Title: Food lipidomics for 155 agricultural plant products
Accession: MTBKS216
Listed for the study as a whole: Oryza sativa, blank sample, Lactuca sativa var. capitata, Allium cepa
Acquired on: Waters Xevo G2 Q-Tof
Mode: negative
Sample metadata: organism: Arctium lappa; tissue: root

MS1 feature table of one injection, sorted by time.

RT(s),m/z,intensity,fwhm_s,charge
594,142.8826,2.1e2,5,-
594,146.9659,4.8e2,1,-
594,144.8828,2.8e2,2,-
595,187.9389,2.3e2,2,-
595,780.4412,2.3e2,2,-
595,318.7174,1.8e2,3,-
596,182.8394,2.1e2,2,-
596,729.4213,1.8e2,2,-
596,734.4596,2.2e2,5,-
596,158.9720,2.2e2,5,-
597,692.4477,2.5e2,3,-
597,137.0123,1.7e2,3,-
597,146.9684,2.2e2,3,-
597,791.4195,2.2e2,2,-
597,146.8807,1.8e2,2,-
597,694.4432,3.9e2,2,-
597,322.7142,2.6e2,5,-
597,106.0418,2.0e2,3,-
597,699.4924,1.5e2,2,-
597,756.4492,2.6e2,2,-
597,187.9430,1.9e2,2,-
597,136.0513,1.8e2,2,-
598,123.0581,3.0e2,1,-
598,758.4718,1.6e2,2,-
598,694.4568,3.4e2,2,-
598,698.4849,2.3e2,1,-
598,769.4334,1.4e2,2,-
598,691.4245,1.9e2,1,-
599,670.4474,2.6e2,2,-
599,814.3972,2.4e2,1,-
599,134.0340,2.0e2,3,-
599,144.8802,2.9e2,2,-
599,756.4404,2.4e2,2,-
599,791.3999,2.0e2,2,-
600,124.0509,2.8e2,3,-
600,729.4205,2.0e2,2,-
600,195.8107,2.0e2,2,-
600,146.9650,3.0e2,2,-
600,106.0398,2.4e2,1,-
600,739.4551,1.8e2,1,-
600,815.4057,1.6e2,2,-
601,793.4257,2.2e2,2,-
602,112.9987,1.9e2,1,-
602,699.4881,2.1e2,1,-
602,221.8337,1.6e2,1,-
602,100.9350,2.0e2,6,-
602,124.0524,1.9e2,2,-
603,697.4770,4.8e2,7,-
603,697.4673,3.4e2,4,-
603,322.7124,3.0e2,3,-
603,127.0502,1.9e2,5,-
603,197.8003,4.7e2,1,-
604,137.0279,1.4e2,2,-
604,139.0073,2.9e2,2,-
604,123.0572,2.0e2,3,-
604,158.9758,1.6e2,3,-
604,696.4612,3.9e2,2,-
604,197.8080,2.7e2,2,-
604,187.9381,2.2e2,2,-
604,181.9372,2.0e2,2,-
604,199.8023,1.8e2,2,-
605,106.0420,2.3e2,2,-
605,753.4233,1.7e2,2,-
605,195.8104,1.5e2,3,-
605,694.4430,3.7e2,3,-
605,322.7179,2.0e2,1,-
606,320.7162,3.3e2,1,-
606,148.0561,1.4e2,3,-
606,146.9665,1.8e2,2,-
606,758.4672,2.6e2,2,-
607,697.4622,2.9e2,2,-
607,142.8816,3.0e2,2,-
607,130.0458,1.5e2,1,-
607,146.9599,3.0e2,1,-
607,691.4413,2.6e2,2,-
608,729.4266,1.9e2,1,-
608,672.4686,5.2e2,2,-
608,125.0354,1.7e2,1,-
609,697.4849,4.3e2,3,-
609,134.0355,1.8e2,4,-
609,127.0517,3.6e2,1,-
609,673.4742,3.1e2,8,-
609,696.4779,4.4e2,3,-
609,106.0386,4.3e2,1,-
609,756.4437,2.4e2,3,-
609,137.0334,1.7e2,2,-
609,158.9733,1.5e2,1,-
609,697.4712,5.0e2,3,-
609,195.8139,3.8e2,2,-
609,793.4417,3.5e2,1,-
610,148.0543,1.9e2,4,-
610,670.4553,1.6e2,4,-
610,226.8991,1.6e2,2,-
610,791.4187,1.5e2,2,-
610,322.7122,3.9e2,1,-
610,197.8076,2.7e2,4,-
610,146.9676,3.6e2,2,-
610,123.0567,2.0e2,7,-
611,124.0507,1.4e2,3,-
611,754.4355,2.3e2,1,-
611,133.0442,2.6e2,1,-
611,100.9310,2.0e2,3,-
611,138.0198,1.4e2,2,-
612,696.4632,4.8e2,3,-
612,815.4139,1.9e2,2,-
612,123.0607,2.6e2,2,-
612,691.4414,1.7e2,2,-
612,197.8132,2.5e2,1,-
612,182.8397,1.6e2,2,-
612,699.4957,1.5e2,2,-
613,951.5101,3.4e2,1,-
613,124.0544,1.8e2,3,-
613,734.4597,2.1e2,2,-
613,691.4321,2.6e2,5,-
613,698.4849,2.4e2,4,-
613,162.8416,2.2e2,2,-
614,110.0250,2.0e2,3,-
614,187.9444,2.9e2,2,-
614,320.7199,3.0e2,4,-
614,735.4572,1.5e2,2,-
615,697.4731,4.6e2,2,-
615,322.7130,3.0e2,6,-
615,780.4431,2.0e2,1,-
615,694.4548,4.3e2,2,-
615,791.4159,3.0e2,3,-
615,754.4126,1.6e2,1,-
615,758.4529,3.4e2,3,-
615,142.8847,2.3e2,3,-
616,112.9986,1.7e2,1,-
616,432.6239,2.0e2,2,-
617,158.9766,2.6e2,3,-
617,195.8121,3.5e2,2,-
617,324.7149,2.3e2,3,-
617,142.8809,1.8e2,3,-
617,697.4778,3.7e2,2,-
618,123.0544,2.5e2,3,-
618,734.4653,1.6e2,2,-
618,100.9348,2.3e2,3,-
618,137.0397,2.1e2,1,-
618,793.4267,1.8e2,1,-
619,694.4495,4.7e2,6,-
619,755.4381,2.1e2,1,-
619,670.4555,2.9e2,3,-
619,324.7106,1.8e2,2,-
620,144.8818,2.9e2,4,-
620,127.0495,1.6e2,1,-
620,134.0366,4.2e2,1,-
620,756.4355,2.5e2,3,-
620,146.9658,2.5e2,3,-
621,219.8447,2.1e2,2,-
621,195.8138,1.9e2,2,-
621,125.0350,1.7e2,2,-
621,197.8090,2.3e2,5,-
622,485.2769,2.5e2,1,-
622,106.0396,2.1e2,3,-
623,187.9422,3.0e2,2,-
623,124.0553,2.1e2,2,-
623,757.4530,1.5e2,2,-
623,142.8799,2.3e2,4,-
623,123.0567,2.2e2,5,-
623,670.4402,3.0e2,2,-
623,144.8804,2.4e2,2,-
624,320.7166,3.0e2,2,-
624,158.9801,3.0e2,2,-
624,756.4438,3.0e2,3,-
624,157.9315,1.8e2,2,-
624,142.8840,1.9e2,3,-
624,146.9676,1.6e2,5,-
624,758.4598,2.3e2,2,-
624,231.9269,1.5e2,2,-
625,187.9430,2.9e2,1,-
625,127.0497,1.4e2,2,-
625,144.8847,2.8e2,2,-
625,195.8130,1.6e2,2,-
625,669.4444,5.0e2,5,1
625,195.8069,3.5e2,2,-
626,100.9330,2.5e2,3,-
626,158.9755,2.3e2,3,-
626,136.0510,2.2e2,2,-
627,699.4904,2.4e2,2,-
627,937.5366,1.5e2,2,-
628,696.4583,4.4e2,2,-
628,100.9338,3.5e2,1,-
628,324.7163,3.2e2,2,-
628,146.9644,2.2e2,1,-
628,758.4554,1.9e2,4,-
628,692.4462,1.9e2,2,-
628,221.8440,1.6e2,3,-
629,697.4773,4.9e2,6,1
629,197.8052,3.3e2,2,-
629,694.4504,4.8e2,2,-
629,199.8028,4.0e2,2,-
629,734.4615,1.5e2,2,-
629,146.9684,1.4e2,3,-
630,673.4644,2.3e2,2,-
630,670.4439,2.7e2,1,-
630,791.4109,1.6e2,3,-
630,691.4330,2.2e2,2,-
630,187.9400,1.5e2,3,-
631,219.8444,3.0e2,1,-
